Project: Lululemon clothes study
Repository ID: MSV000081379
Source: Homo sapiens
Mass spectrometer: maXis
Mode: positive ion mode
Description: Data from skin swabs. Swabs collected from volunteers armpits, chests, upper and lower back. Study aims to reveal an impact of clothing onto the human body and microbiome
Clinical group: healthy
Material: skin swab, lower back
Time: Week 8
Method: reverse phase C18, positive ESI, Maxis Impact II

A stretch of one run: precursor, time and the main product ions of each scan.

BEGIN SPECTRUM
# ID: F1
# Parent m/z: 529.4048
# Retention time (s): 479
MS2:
mass=173.160, height=8
mass=185.961, height=8
mass=187.995, height=8
mass=206.083, height=10
mass=289.249, height=9
mass=346.798, height=8
mass=362.276, height=10
mass=392.338, height=9
mass=449.389, height=9
mass=489.317, height=10
mass=489.392, height=11
mass=498.501, height=9
mass=505.735, height=9
mass=529.407, height=100
END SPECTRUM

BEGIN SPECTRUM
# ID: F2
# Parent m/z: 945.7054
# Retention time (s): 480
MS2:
mass=115.111, height=50
mass=117.094, height=31
mass=173.153, height=100
mass=189.156, height=24
mass=190.153, height=24
mass=191.161, height=46
mass=231.195, height=43
mass=232.206, height=25
mass=249.214, height=49
mass=307.247, height=24
mass=308.256, height=23
mass=347.365, height=27
mass=405.327, height=22
mass=539.423, height=24
END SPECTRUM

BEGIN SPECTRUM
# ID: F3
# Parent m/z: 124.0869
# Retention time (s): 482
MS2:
mass=123.093, height=32
mass=123.963, height=17
mass=124.088, height=100
END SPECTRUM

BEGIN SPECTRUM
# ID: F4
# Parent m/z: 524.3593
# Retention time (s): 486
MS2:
mass=115.109, height=11
mass=117.095, height=6
mass=135.105, height=7
mass=173.152, height=17
mass=174.162, height=6
mass=231.190, height=6
mass=233.173, height=8
mass=281.274, height=6
mass=311.221, height=6
mass=369.262, height=6
mass=371.253, height=9
mass=427.315, height=6
mass=513.349, height=7
mass=524.358, height=100
END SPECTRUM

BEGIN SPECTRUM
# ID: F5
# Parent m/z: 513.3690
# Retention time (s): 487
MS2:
mass=115.112, height=100
mass=117.091, height=88
mass=118.095, height=20
mass=173.153, height=68
mass=174.155, height=22
mass=175.132, height=28
mass=231.195, height=16
mass=232.201, height=24
mass=233.175, height=52
mass=233.230, height=16
mass=251.191, height=17
mass=291.215, height=23
mass=307.251, height=21
mass=369.266, height=16
END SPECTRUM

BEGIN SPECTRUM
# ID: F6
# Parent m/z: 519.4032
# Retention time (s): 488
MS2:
mass=81.030, height=16
mass=99.081, height=14
mass=115.111, height=100
mass=116.112, height=16
mass=117.091, height=49
mass=173.153, height=93
mass=233.176, height=31
mass=247.198, height=18
mass=251.194, height=15
mass=272.197, height=16
mass=289.231, height=17
mass=307.251, height=14
mass=371.244, height=17
mass=510.898, height=14
END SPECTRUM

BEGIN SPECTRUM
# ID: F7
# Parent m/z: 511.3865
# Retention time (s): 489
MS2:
mass=81.031, height=23
mass=115.113, height=70
mass=117.092, height=67
mass=173.153, height=100
mass=174.158, height=15
mass=175.132, height=34
mass=191.162, height=10
mass=231.196, height=34
mass=233.175, height=64
mass=291.215, height=12
mass=307.248, height=12
mass=371.244, height=13
mass=427.308, height=12
mass=429.286, height=14
END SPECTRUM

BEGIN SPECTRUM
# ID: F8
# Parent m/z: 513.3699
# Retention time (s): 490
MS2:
mass=115.111, height=57
mass=116.112, height=27
mass=117.091, height=100
mass=173.153, height=77
mass=174.154, height=30
mass=175.132, height=46
mass=191.163, height=17
mass=214.153, height=14
mass=231.196, height=29
mass=233.175, height=21
mass=307.243, height=16
mass=369.256, height=17
mass=371.239, height=23
mass=429.281, height=15
END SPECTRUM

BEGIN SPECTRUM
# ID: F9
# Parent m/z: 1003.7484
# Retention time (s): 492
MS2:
mass=99.080, height=19
mass=101.049, height=17
mass=101.093, height=18
mass=115.111, height=33
mass=118.094, height=17
mass=173.015, height=18
mass=173.152, height=100
mass=175.129, height=37
mass=231.192, height=69
mass=233.168, height=23
mass=249.206, height=27
mass=862.055, height=23
mass=1001.648, height=19
mass=1003.742, height=42
END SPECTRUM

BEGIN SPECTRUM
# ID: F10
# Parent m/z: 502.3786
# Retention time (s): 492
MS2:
mass=99.079, height=30
mass=115.112, height=100
mass=117.090, height=24
mass=135.105, height=24
mass=175.130, height=19
mass=231.272, height=32
mass=233.135, height=22
mass=233.176, height=24
mass=234.179, height=24
mass=251.133, height=20
mass=326.167, height=24
mass=367.268, height=34
mass=401.239, height=20
mass=481.122, height=24
END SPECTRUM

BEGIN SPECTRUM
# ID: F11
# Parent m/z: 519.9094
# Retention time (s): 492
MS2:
mass=115.109, height=66
mass=118.094, height=45
mass=173.155, height=100
mass=174.159, height=42
mass=191.164, height=38
mass=231.197, height=53
mass=232.201, height=45
mass=233.178, height=61
mass=243.178, height=38
mass=272.192, height=54
mass=369.257, height=36
mass=371.238, height=40
mass=429.281, height=39
mass=447.291, height=36
END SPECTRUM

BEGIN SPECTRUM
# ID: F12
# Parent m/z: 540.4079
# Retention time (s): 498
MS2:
mass=81.032, height=16
mass=101.097, height=13
mass=115.077, height=17
mass=115.112, height=100
mass=117.091, height=75
mass=173.153, height=87
mass=174.158, height=16
mass=175.134, height=62
mass=191.169, height=18
mass=214.154, height=21
mass=231.196, height=32
mass=233.173, height=28
mass=249.207, height=21
mass=289.234, height=15
END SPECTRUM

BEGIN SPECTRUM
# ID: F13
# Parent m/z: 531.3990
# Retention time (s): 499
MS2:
mass=99.079, height=35
mass=101.095, height=45
mass=115.076, height=31
mass=115.112, height=65
mass=116.116, height=66
mass=117.090, height=66
mass=173.153, height=69
mass=175.134, height=100
mass=205.158, height=31
mass=231.191, height=33
mass=233.171, height=42
mass=251.181, height=31
mass=291.218, height=63
mass=349.262, height=34
END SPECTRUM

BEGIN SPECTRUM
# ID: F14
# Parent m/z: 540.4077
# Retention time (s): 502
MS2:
mass=81.032, height=26
mass=115.112, height=65
mass=116.117, height=12
mass=117.091, height=59
mass=173.154, height=100
mass=175.132, height=38
mass=231.195, height=68
mass=233.174, height=36
mass=249.207, height=13
mass=251.178, height=11
mass=291.217, height=25
mass=307.246, height=12
mass=369.260, height=13
mass=429.282, height=13
END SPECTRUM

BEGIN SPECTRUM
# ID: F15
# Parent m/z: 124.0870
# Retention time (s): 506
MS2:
mass=116.836, height=9
mass=124.086, height=100
END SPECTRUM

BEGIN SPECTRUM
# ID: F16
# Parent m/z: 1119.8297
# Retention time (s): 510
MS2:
mass=115.113, height=36
mass=117.094, height=14
mass=173.154, height=100
mass=174.155, height=31
mass=231.195, height=32
mass=232.198, height=17
mass=233.174, height=20
mass=249.207, height=33
mass=289.240, height=24
mass=365.290, height=23
mass=423.337, height=13
mass=481.375, height=13
mass=1116.858, height=14
mass=1119.836, height=14
END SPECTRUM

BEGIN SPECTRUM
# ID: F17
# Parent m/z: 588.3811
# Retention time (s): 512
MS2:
mass=99.081, height=87
mass=115.112, height=100
mass=116.116, height=73
mass=117.088, height=76
mass=173.155, height=56
mass=174.165, height=67
mass=191.025, height=76
mass=191.121, height=60
mass=204.095, height=73
mass=234.176, height=58
mass=365.132, height=58
mass=503.828, height=76
mass=536.269, height=64
mass=584.908, height=58
END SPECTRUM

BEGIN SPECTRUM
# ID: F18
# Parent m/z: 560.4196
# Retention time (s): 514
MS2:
mass=81.034, height=19
mass=97.066, height=18
mass=115.073, height=17
mass=115.111, height=100
mass=117.090, height=62
mass=135.102, height=16
mass=173.153, height=77
mass=175.133, height=58
mass=233.176, height=28
mass=291.213, height=31
mass=292.224, height=18
mass=301.242, height=20
mass=521.622, height=24
mass=523.384, height=18
END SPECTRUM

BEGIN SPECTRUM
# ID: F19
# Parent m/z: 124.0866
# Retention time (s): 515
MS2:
mass=97.072, height=8
mass=124.086, height=100
END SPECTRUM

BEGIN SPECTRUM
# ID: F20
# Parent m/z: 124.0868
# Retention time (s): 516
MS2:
mass=123.089, height=8
mass=123.835, height=9
mass=124.037, height=11
mass=124.087, height=100
mass=124.128, height=8
END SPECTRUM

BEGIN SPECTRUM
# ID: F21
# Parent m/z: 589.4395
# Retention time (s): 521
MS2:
mass=115.076, height=18
mass=115.112, height=84
mass=116.112, height=12
mass=117.091, height=97
mass=119.103, height=12
mass=135.100, height=15
mass=159.137, height=18
mass=173.153, height=62
mass=175.131, height=80
mass=233.173, height=100
mass=234.184, height=15
mass=291.214, height=22
mass=349.267, height=16
mass=587.550, height=19
END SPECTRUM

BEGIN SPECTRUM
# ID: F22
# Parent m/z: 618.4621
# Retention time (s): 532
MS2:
mass=99.080, height=15
mass=100.085, height=10
mass=115.112, height=43
mass=116.115, height=13
mass=117.091, height=100
mass=119.101, height=10
mass=159.141, height=18
mass=173.153, height=58
mass=174.153, height=15
mass=175.132, height=51
mass=233.176, height=41
mass=234.176, height=15
mass=251.184, height=10
mass=291.215, height=22
END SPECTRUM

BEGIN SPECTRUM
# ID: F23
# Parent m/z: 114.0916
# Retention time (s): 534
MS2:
mass=113.912, height=27
mass=114.090, height=100
END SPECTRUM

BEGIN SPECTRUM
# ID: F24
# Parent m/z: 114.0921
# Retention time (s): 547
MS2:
mass=109.482, height=4
mass=114.091, height=100
END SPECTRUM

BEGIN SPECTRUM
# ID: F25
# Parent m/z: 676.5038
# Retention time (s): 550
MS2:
mass=97.099, height=17
mass=101.095, height=32
mass=115.113, height=55
mass=117.091, height=45
mass=159.142, height=18
mass=173.154, height=100
mass=175.132, height=49
mass=176.136, height=17
mass=231.198, height=28
mass=233.177, height=23
mass=289.201, height=21
mass=291.219, height=24
mass=407.254, height=19
mass=426.374, height=17
END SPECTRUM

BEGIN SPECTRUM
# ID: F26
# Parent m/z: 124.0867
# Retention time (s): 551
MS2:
mass=123.095, height=10
mass=123.930, height=4
mass=124.039, height=9
mass=124.086, height=100
mass=124.126, height=8
END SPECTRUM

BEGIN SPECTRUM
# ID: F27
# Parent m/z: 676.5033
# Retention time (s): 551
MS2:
mass=115.078, height=28
mass=115.112, height=93
mass=117.094, height=39
mass=157.121, height=23
mass=173.153, height=100
mass=174.157, height=22
mass=175.134, height=50
mass=176.138, height=35
mass=231.193, height=31
mass=233.176, height=67
mass=289.225, height=19
mass=291.217, height=33
mass=349.272, height=19
mass=673.776, height=29
END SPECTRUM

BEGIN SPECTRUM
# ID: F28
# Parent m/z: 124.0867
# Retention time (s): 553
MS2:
mass=107.070, height=4
mass=124.087, height=100
END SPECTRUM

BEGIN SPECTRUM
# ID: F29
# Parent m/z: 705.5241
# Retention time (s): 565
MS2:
mass=101.097, height=34
mass=115.111, height=53
mass=117.090, height=56
mass=159.142, height=24
mass=173.155, height=32
mass=174.165, height=24
mass=175.132, height=100
mass=187.060, height=24
mass=231.192, height=31
mass=233.172, height=44
mass=566.848, height=28
mass=639.993, height=24
mass=679.462, height=30
mass=703.789, height=24
END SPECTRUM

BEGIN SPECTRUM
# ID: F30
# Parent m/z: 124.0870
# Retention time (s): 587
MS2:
mass=83.059, height=11
mass=124.087, height=100
END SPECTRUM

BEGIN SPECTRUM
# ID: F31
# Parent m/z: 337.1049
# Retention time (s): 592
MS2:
mass=162.994, height=50
mass=179.093, height=40
mass=269.115, height=100
END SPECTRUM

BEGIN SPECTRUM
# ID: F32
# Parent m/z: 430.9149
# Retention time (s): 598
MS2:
mass=90.978, height=36
mass=158.967, height=32
mass=184.890, height=15
mass=210.913, height=17
mass=226.919, height=21
mass=226.952, height=100
mass=227.030, height=12
mass=227.952, height=17
mass=280.890, height=15
mass=358.785, height=12
mass=390.986, height=17
mass=420.909, height=14
mass=428.819, height=12
mass=429.298, height=12
END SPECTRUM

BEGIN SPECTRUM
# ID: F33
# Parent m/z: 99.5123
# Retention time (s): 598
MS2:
mass=76.933, height=22
mass=87.995, height=30
mass=88.023, height=100
mass=97.009, height=27
mass=97.028, height=26
mass=97.954, height=24
mass=98.007, height=28
END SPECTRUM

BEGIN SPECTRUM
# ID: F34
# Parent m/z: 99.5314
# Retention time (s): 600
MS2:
mass=74.942, height=28
mass=78.000, height=27
mass=79.019, height=40
mass=87.994, height=25
mass=88.025, height=91
mass=89.000, height=27
mass=91.015, height=36
mass=91.021, height=28
mass=91.028, height=35
mass=92.945, height=18
mass=97.010, height=66
mass=97.028, height=100
mass=98.012, height=38
END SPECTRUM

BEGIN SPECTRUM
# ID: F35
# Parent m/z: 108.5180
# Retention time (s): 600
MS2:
mass=83.992, height=12
mass=86.990, height=29
mass=87.007, height=77
mass=87.994, height=39
mass=89.011, height=31
mass=89.938, height=29
mass=90.934, height=24
mass=97.952, height=23
mass=98.014, height=100
mass=99.012, height=24
END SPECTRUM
